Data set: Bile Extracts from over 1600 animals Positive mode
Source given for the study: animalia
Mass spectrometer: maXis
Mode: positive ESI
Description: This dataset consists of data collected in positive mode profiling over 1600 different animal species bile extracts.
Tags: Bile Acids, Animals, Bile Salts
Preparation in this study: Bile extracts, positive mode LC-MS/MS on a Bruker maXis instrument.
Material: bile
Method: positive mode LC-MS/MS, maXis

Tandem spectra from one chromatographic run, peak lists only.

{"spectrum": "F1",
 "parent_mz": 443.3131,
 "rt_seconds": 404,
 "peak_list": [[125.0069, 0.04], [184.0768, 0.24], [312.1667, 0.03], [366.3179, 0.03], [370.1895, 0.03], [386.2690, 0.03], [443.3115, 1.00]]}

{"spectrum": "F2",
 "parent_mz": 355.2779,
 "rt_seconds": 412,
 "peak_list": [[95.0950, 0.07], [119.0525, 0.08], [125.0014, 0.09], [133.0687, 0.10], [184.0729, 1.00], [208.2002, 0.08], [264.2684, 0.30], [265.2656, 0.23], [323.1969, 0.07], [355.2816, 0.58]]}

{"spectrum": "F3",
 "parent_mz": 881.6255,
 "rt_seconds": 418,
 "peak_list": [[184.0742, 0.49], [320.2140, 0.04], [321.2445, 0.07], [339.2662, 0.17], [340.2683, 0.07], [414.2317, 0.12], [414.2982, 1.00], [415.3034, 0.34], [416.3107, 0.07], [432.3070, 0.11]]}

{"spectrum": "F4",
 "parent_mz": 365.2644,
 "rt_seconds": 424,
 "peak_list": [[96.0871, 0.05], [126.1348, 0.05], [184.0335, 0.04], [184.0737, 0.15], [201.1630, 0.05], [225.0744, 0.05], [264.2710, 0.05], [271.2456, 0.05], [336.2387, 0.05], [365.2667, 1.00]]}

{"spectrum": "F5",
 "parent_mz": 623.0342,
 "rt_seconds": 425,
 "peak_list": [[184.0718, 0.13], [393.9694, 0.21], [413.9727, 0.12], [455.9872, 0.19], [475.9929, 0.18], [477.9898, 0.31], [540.0076, 0.92], [541.0070, 0.12], [558.0198, 0.33], [623.0347, 1.00]]}

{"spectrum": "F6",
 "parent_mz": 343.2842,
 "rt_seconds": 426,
 "peak_list": [[123.0828, 0.09], [153.1222, 0.08], [184.0721, 1.00], [185.0831, 0.08], [203.1243, 0.09], [256.2658, 0.09], [262.2187, 0.08], [264.2646, 0.46], [265.2695, 0.14], [279.2251, 0.08]]}

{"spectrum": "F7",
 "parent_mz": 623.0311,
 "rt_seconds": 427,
 "peak_list": [[331.9498, 0.13], [393.9677, 0.24], [413.9778, 0.14], [415.9730, 0.15], [455.9888, 0.18], [475.9944, 0.27], [477.9888, 0.37], [540.0080, 1.00], [558.0161, 0.31], [623.0324, 0.95]]}

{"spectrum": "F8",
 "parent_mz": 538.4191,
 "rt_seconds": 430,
 "peak_list": [[104.1111, 0.66], [114.1388, 0.08], [125.0035, 0.14], [148.0057, 0.34], [166.0134, 0.08], [184.0760, 1.00], [387.2775, 0.08], [484.2489, 0.15], [502.2677, 0.10], [538.4200, 0.21]]}

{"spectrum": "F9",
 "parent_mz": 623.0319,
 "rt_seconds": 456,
 "peak_list": [[184.0754, 1.00], [331.9547, 0.15], [393.9643, 0.23], [413.9782, 0.19], [455.9850, 0.21], [475.9942, 0.25], [477.9849, 0.43], [540.0054, 0.97], [558.0198, 0.36], [623.0353, 0.83]]}

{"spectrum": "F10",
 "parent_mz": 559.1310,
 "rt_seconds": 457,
 "peak_list": [[148.0062, 0.01], [184.0705, 0.02], [185.0717, 0.02], [199.1385, 0.02], [208.2026, 0.02], [301.0704, 0.02], [306.0907, 0.02], [357.0585, 0.02], [501.3546, 0.02], [559.1302, 1.00]]}

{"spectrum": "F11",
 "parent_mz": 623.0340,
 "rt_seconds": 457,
 "peak_list": [[184.0747, 1.00], [393.9726, 0.23], [415.9720, 0.15], [455.9851, 0.21], [475.9891, 0.19], [477.9943, 0.35], [540.0045, 0.93], [540.9990, 0.12], [558.0159, 0.37], [623.0286, 0.76]]}

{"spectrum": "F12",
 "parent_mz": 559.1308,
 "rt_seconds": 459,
 "peak_list": [[119.0775, 0.06], [136.0647, 0.05], [184.0729, 0.35], [225.0475, 0.07], [343.0291, 0.05], [556.5110, 0.05], [557.3491, 0.07], [559.1285, 1.00]]}

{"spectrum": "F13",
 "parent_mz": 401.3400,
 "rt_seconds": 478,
 "peak_list": [[109.1044, 0.13], [145.1008, 0.19], [147.1170, 0.14], [157.1009, 0.16], [159.1203, 0.19], [175.1147, 0.36], [253.1918, 0.14], [365.3160, 0.18], [383.3283, 0.33], [401.3375, 1.00]]}

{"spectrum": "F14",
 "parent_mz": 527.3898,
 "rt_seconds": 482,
 "peak_list": [[184.0793, 0.03], [187.1496, 0.03], [210.0819, 0.02], [527.3879, 1.00]]}

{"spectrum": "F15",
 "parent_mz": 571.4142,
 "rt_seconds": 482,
 "peak_list": [[133.1153, 0.05], [135.0008, 0.05], [174.9386, 0.06], [184.0793, 0.10], [284.3037, 0.05], [571.4150, 1.00]]}

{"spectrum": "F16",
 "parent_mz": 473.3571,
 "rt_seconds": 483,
 "peak_list": [[184.0682, 0.11], [200.9572, 0.07], [321.1725, 0.05], [361.2346, 0.05], [473.3564, 1.00]]}

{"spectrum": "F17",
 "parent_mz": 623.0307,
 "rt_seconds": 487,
 "peak_list": [[184.0728, 0.18], [393.9664, 0.25], [413.9779, 0.15], [415.9703, 0.16], [455.9895, 0.21], [475.9883, 0.23], [477.9918, 0.50], [540.0040, 1.00], [558.0209, 0.21], [623.0286, 0.83]]}

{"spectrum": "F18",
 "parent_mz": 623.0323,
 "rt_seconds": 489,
 "peak_list": [[184.0735, 0.12], [393.9700, 0.19], [413.9755, 0.15], [415.9717, 0.16], [455.9901, 0.18], [475.9933, 0.25], [477.9893, 0.34], [540.0049, 1.00], [558.0165, 0.32], [623.0301, 0.67]]}

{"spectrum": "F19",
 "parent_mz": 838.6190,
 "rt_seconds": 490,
 "peak_list": [[124.9971, 0.07], [184.0756, 0.99], [185.0804, 0.12], [226.9357, 0.09], [339.2656, 0.17], [371.2878, 0.23], [413.2772, 0.09], [414.2991, 1.00], [415.3025, 0.20], [432.3189, 0.13]]}

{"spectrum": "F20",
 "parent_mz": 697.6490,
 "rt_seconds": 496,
 "peak_list": [[146.9880, 0.05], [184.0746, 0.88], [200.9531, 0.06], [360.2588, 0.13], [360.3241, 1.00], [361.3261, 0.26], [362.3412, 0.06], [514.4550, 0.08], [560.2592, 0.17], [638.4028, 0.05]]}

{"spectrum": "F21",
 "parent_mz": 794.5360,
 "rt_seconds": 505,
 "peak_list": [[146.9857, 0.10], [184.0757, 1.00], [611.4636, 0.29], [612.4763, 0.14], [613.4840, 0.20], [614.4850, 0.07], [615.4971, 0.05], [735.4551, 0.13], [736.4651, 0.06], [737.4703, 0.12]]}

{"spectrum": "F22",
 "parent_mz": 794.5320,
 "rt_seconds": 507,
 "peak_list": [[146.9834, 0.11], [184.0749, 1.00], [611.4628, 0.38], [612.4666, 0.13], [613.4827, 0.12], [614.4869, 0.07], [615.4758, 0.08], [735.4627, 0.14], [739.4961, 0.07], [794.5418, 0.08]]}

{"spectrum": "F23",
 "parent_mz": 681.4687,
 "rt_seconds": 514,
 "peak_list": [[143.0982, 0.02], [184.0790, 0.03], [200.9549, 0.04], [216.9145, 0.04], [226.9536, 0.02], [270.9780, 0.02], [271.1432, 0.02], [359.0378, 0.02], [679.4287, 0.03], [681.4651, 1.00]]}

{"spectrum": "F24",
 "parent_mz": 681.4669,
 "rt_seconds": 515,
 "peak_list": [[184.8999, 0.06], [200.9531, 0.13], [216.9284, 0.07], [218.9230, 0.07], [226.9584, 0.06], [359.0113, 0.06], [497.3799, 0.06], [560.2665, 0.07], [679.4741, 0.07], [681.4696, 1.00]]}

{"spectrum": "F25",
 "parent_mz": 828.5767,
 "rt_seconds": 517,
 "peak_list": [[158.9693, 0.05], [184.0765, 1.00], [185.0748, 0.10], [226.9519, 0.12], [645.5018, 0.26], [646.5074, 0.05], [647.5225, 0.06], [769.4892, 0.12], [770.4770, 0.10], [828.5688, 0.08]]}

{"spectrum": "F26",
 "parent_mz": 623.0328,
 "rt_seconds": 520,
 "peak_list": [[289.9425, 0.15], [393.9727, 0.28], [413.9618, 0.15], [455.9911, 0.23], [475.9965, 0.29], [477.9884, 0.42], [540.0065, 1.00], [541.0045, 0.16], [558.0203, 0.40], [623.0308, 0.99]]}

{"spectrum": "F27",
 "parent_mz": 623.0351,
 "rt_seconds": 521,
 "peak_list": [[331.9508, 0.13], [393.9657, 0.17], [413.9750, 0.17], [455.9892, 0.17], [475.9953, 0.21], [477.9918, 0.39], [540.0071, 1.00], [541.0042, 0.19], [558.0208, 0.31], [623.0290, 0.90]]}

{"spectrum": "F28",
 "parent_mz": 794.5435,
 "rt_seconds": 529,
 "peak_list": [[146.9845, 0.08], [184.0733, 1.00], [226.9491, 0.16], [349.0547, 0.08], [611.4703, 0.17], [612.4722, 0.21], [613.4700, 0.10], [615.5004, 0.14], [735.4445, 0.09], [737.4691, 0.08]]}

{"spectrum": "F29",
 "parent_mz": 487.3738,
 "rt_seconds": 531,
 "peak_list": [[145.0876, 0.03], [158.9639, 0.06], [184.8960, 0.03], [284.8079, 0.03], [455.2332, 0.06], [455.3447, 0.95], [456.3524, 0.20], [457.3546, 0.07], [485.3707, 0.06], [487.3727, 1.00]]}

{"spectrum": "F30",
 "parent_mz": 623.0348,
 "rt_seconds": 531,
 "peak_list": [[226.9506, 0.18], [393.9717, 0.16], [413.9799, 0.22], [415.9794, 0.13], [455.9785, 0.18], [475.9901, 0.24], [477.9913, 0.44], [540.0017, 1.00], [558.0140, 0.31], [623.0333, 0.92]]}

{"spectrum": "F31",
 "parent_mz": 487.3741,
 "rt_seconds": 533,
 "peak_list": [[135.0090, 0.03], [158.9660, 0.11], [216.9236, 0.05], [226.9487, 0.06], [455.2610, 0.06], [455.3450, 1.00], [456.3518, 0.21], [457.3447, 0.05], [485.3596, 0.09], [487.3708, 0.83]]}

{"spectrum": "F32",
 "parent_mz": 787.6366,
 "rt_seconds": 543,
 "peak_list": [[184.0750, 0.56], [200.9581, 0.13], [216.9184, 0.06], [226.9530, 0.20], [405.3092, 1.00], [406.2604, 0.09], [406.3096, 0.35], [423.3266, 0.43], [424.3345, 0.14], [446.3435, 0.10]]}

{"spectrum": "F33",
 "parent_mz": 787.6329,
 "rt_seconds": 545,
 "peak_list": [[158.9763, 0.10], [184.0761, 0.73], [200.9540, 0.17], [216.9174, 0.10], [226.9552, 0.20], [310.9257, 0.19], [405.3092, 1.00], [406.3138, 0.24], [423.3225, 0.28], [424.3214, 0.10]]}

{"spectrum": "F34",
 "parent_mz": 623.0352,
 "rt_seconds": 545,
 "peak_list": [[216.9204, 0.23], [226.9536, 0.36], [393.9684, 0.24], [455.9868, 0.27], [475.9928, 0.30], [477.9854, 0.48], [540.0009, 1.00], [541.0074, 0.19], [557.9996, 0.21], [623.0331, 0.89]]}

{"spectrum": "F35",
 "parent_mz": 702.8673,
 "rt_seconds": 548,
 "peak_list": [[158.9683, 0.26], [184.0736, 0.30], [200.9593, 0.07], [216.9330, 0.09], [226.9533, 1.00], [227.9583, 0.05], [292.8340, 0.06], [294.9140, 0.06], [362.9213, 0.12], [563.8627, 0.05]]}

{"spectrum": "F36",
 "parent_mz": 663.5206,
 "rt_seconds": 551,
 "peak_list": [[158.9666, 0.05], [184.8916, 0.07], [225.1069, 0.04], [311.2687, 0.04], [351.2536, 0.21], [407.2686, 0.07], [660.5213, 0.08], [661.4572, 0.04], [661.5104, 0.09], [663.5178, 1.00]]}

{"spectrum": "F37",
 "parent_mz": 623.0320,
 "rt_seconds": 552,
 "peak_list": [[226.9536, 0.15], [413.9674, 0.17], [415.9711, 0.19], [455.9857, 0.12], [475.9912, 0.12], [477.9533, 0.17], [477.9896, 0.22], [540.0052, 1.00], [558.0207, 0.24], [623.0273, 0.69]]}

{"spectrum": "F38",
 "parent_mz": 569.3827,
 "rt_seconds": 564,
 "peak_list": [[158.9675, 0.53], [184.8885, 0.18], [200.9478, 0.09], [226.9520, 1.00], [252.8790, 0.12], [283.2572, 0.07], [294.9343, 0.06], [312.3166, 0.05], [457.2588, 0.06], [569.3795, 0.18]]}

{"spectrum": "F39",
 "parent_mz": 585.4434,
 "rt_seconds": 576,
 "peak_list": [[107.9716, 0.06], [132.9926, 0.05], [158.9650, 0.15], [226.9570, 0.09], [244.9687, 0.06], [333.1650, 0.04], [529.3933, 0.08], [530.3871, 0.04], [583.4305, 0.04], [585.4501, 1.00]]}

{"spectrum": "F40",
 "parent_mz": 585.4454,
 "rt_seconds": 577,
 "peak_list": [[135.0038, 0.08], [158.9520, 0.10], [158.9686, 0.10], [176.0617, 0.09], [216.9244, 0.06], [226.9439, 0.07], [244.9680, 0.06], [529.3865, 0.08], [583.4730, 0.05], [585.4468, 1.00]]}

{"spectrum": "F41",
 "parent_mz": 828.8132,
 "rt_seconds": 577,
 "peak_list": [[158.9666, 0.17], [216.9244, 0.64], [218.9175, 0.13], [226.9164, 0.10], [226.9497, 1.00], [336.9166, 0.10], [352.8982, 0.16], [362.9257, 0.24], [420.8870, 0.18], [422.8846, 0.10]]}

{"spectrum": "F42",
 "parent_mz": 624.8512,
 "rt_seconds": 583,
 "peak_list": [[158.9695, 0.15], [200.9377, 0.05], [216.9255, 0.15], [218.9078, 0.05], [226.9523, 0.31], [475.9982, 0.05], [477.9852, 0.08], [540.0115, 0.13], [622.0292, 1.00], [623.0272, 0.12]]}

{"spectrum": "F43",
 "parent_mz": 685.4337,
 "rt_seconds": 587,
 "peak_list": [[685.4328, 1.00]]}

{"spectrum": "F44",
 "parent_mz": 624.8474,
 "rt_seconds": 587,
 "peak_list": [[158.9629, 0.22], [200.9539, 0.10], [216.9221, 0.19], [218.9151, 0.08], [226.9505, 0.34], [477.9856, 0.11], [540.0079, 0.11], [558.0287, 0.07], [622.0276, 1.00], [623.0276, 0.27]]}

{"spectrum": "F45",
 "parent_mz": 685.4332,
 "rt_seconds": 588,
 "peak_list": [[685.4325, 1.00]]}

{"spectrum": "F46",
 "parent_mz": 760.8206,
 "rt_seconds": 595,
 "peak_list": [[101.0695, 0.07], [158.9642, 0.18], [216.9252, 0.52], [218.9052, 0.10], [218.9270, 0.11], [226.9535, 1.00], [228.9489, 0.08], [284.9202, 0.07], [352.9022, 0.18], [362.9151, 0.08]]}

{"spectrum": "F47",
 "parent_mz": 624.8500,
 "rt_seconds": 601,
 "peak_list": [[158.9645, 0.21], [216.9210, 0.18], [218.9122, 0.06], [226.9516, 0.54], [311.2874, 0.07], [455.9890, 0.05], [477.9820, 0.09], [540.0071, 0.09], [622.0308, 1.00], [623.0157, 0.23]]}

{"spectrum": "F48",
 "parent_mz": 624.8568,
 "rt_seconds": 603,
 "peak_list": [[158.9677, 0.19], [200.9573, 0.08], [216.9245, 0.29], [218.9190, 0.11], [226.9508, 0.26], [477.9945, 0.16], [540.0070, 0.21], [621.9467, 0.13], [622.0327, 1.00], [623.0264, 0.16]]}

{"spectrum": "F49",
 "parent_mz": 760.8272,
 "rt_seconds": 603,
 "peak_list": [[158.9660, 0.19], [200.9528, 0.17], [216.9275, 0.48], [218.9171, 0.12], [226.9534, 1.00], [284.9095, 0.12], [352.8684, 0.11], [352.9046, 0.24], [362.9302, 0.10], [420.8933, 0.09]]}

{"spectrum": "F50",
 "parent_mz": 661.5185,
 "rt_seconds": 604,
 "peak_list": [[106.9601, 0.04], [158.9577, 0.04], [176.0705, 0.04], [218.9159, 0.05], [226.9520, 0.16], [255.9415, 0.04], [316.9508, 0.04], [551.3066, 0.04], [659.6058, 0.04], [661.5176, 1.00]]}

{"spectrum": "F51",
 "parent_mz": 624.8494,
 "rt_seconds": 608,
 "peak_list": [[158.9650, 0.32], [216.9277, 0.26], [218.9169, 0.11], [226.9492, 0.29], [455.9772, 0.09], [540.0092, 0.23], [558.0118, 0.09], [621.9154, 0.09], [622.0304, 1.00], [623.0351, 0.18]]}

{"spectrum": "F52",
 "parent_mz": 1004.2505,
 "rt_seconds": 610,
 "peak_list": [[158.9648, 0.09], [200.9544, 0.18], [223.0656, 0.07], [226.9532, 0.60], [355.0794, 0.08], [362.9361, 0.11], [430.9037, 0.13], [498.9026, 0.08], [566.9116, 0.08], [1004.2571, 1.00]]}

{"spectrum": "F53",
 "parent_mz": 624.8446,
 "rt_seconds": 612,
 "peak_list": [[158.9650, 0.13], [216.9241, 0.22], [226.9535, 0.32], [311.2935, 0.07], [455.9831, 0.09], [476.0055, 0.07], [540.0157, 0.13], [558.0233, 0.09], [622.0306, 1.00], [623.0267, 0.16]]}

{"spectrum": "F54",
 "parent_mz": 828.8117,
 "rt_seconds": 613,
 "peak_list": [[200.9618, 0.12], [216.9242, 0.52], [218.9147, 0.20], [226.9522, 1.00], [227.9604, 0.12], [270.9811, 0.14], [353.8891, 0.08], [354.8981, 0.11], [420.8637, 0.09], [420.8959, 0.13]]}

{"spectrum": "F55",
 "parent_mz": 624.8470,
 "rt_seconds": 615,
 "peak_list": [[158.9648, 0.15], [200.9529, 0.07], [216.9232, 0.23], [226.9503, 0.33], [455.9863, 0.08], [476.0007, 0.08], [540.0074, 0.17], [558.0036, 0.09], [622.0264, 1.00], [623.0392, 0.20]]}

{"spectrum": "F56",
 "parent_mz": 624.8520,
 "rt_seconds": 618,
 "peak_list": [[158.9662, 0.25], [200.9495, 0.07], [216.9243, 0.26], [218.9232, 0.07], [226.9563, 0.38], [270.9795, 0.09], [311.3082, 0.08], [539.9991, 0.10], [622.0306, 1.00], [623.0291, 0.21]]}

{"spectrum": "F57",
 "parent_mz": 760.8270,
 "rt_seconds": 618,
 "peak_list": [[158.9660, 0.18], [200.9611, 0.06], [216.9216, 0.27], [226.9529, 1.00], [270.9646, 0.06], [294.9365, 0.12], [336.9276, 0.06], [352.8725, 0.11], [352.9087, 0.17], [757.5720, 0.06]]}

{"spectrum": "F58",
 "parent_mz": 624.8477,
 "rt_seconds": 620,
 "peak_list": [[158.9679, 0.23], [200.9477, 0.07], [216.8782, 0.08], [216.9257, 0.20], [226.9541, 0.43], [393.9718, 0.07], [477.9908, 0.13], [539.9991, 0.15], [622.0250, 1.00], [623.0203, 0.37]]}

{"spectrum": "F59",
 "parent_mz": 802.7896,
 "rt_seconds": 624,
 "peak_list": [[158.9653, 0.16], [184.0771, 0.07], [200.9554, 0.18], [226.9530, 1.00], [270.9709, 0.06], [294.9270, 0.11], [322.8862, 0.06], [324.8963, 0.07], [362.9255, 0.09], [430.9168, 0.09]]}

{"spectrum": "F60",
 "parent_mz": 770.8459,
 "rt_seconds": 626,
 "peak_list": [[158.9667, 0.16], [200.9525, 0.02], [226.9514, 1.00], [227.9560, 0.03], [294.9348, 0.06], [362.9276, 0.10], [430.9007, 0.05]]}
